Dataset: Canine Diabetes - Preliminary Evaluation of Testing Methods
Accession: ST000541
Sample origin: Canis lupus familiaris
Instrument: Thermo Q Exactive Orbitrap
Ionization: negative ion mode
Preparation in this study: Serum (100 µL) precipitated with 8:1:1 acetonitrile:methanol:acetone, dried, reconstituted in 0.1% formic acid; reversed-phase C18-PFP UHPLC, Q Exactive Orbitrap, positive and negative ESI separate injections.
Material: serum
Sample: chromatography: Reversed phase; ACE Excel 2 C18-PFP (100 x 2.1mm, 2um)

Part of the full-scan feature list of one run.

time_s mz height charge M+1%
857 284.8414 2.8e4 - -
858 212.9107 1.2e5 - -
858 745.5510 3.7e4 - -
859 214.8592 8.7e4 - -
859 176.8841 4.9e4 - -
859 269.2120 2.9e4 - -
859 94.9804 2.8e4 - -
859 99.9254 2.9e5 - -
859 286.8409 6.5e4 - -
859 176.8591 4.0e4 - -
859 254.8518 3.6e4 - -
859 119.9241 2.9e4 - -
860 299.2590 3.1e5 1 21
860 102.9326 2.0e5 - -
860 199.8508 1.1e5 - -
860 185.9159 6.8e4 - -
860 184.8968 4.7e4 - -
860 158.9408 4.0e4 - -
861 174.8870 1.4e5 - -
861 257.8448 5.3e4 - -
861 648.3894 4.2e4 - -
861 219.8535 4.0e4 - -
861 664.4206 3.7e4 - -
861 510.1264 3.3e4 - -
862 155.8656 8.6e4 - -
862 291.1603 3.5e4 - -
863 98.9389 2.0e5 - -
863 217.8537 1.8e5 - -
863 83.9301 3.0e4 - -
863 210.8211 2.8e4 - -
863 116.8967 1.0e5 - -
863 844.5617 4.9e4 - -
863 200.8590 3.6e4 - -
863 876.5054 3.5e4 - -
863 904.5295 2.9e4 - -
864 169.8340 1.0e5 - -
865 128.8814 2.8e4 - -
866 167.8366 7.5e4 - -
867 640.2922 3.9e5 1 39
867 558.3330 1.6e5 1 24
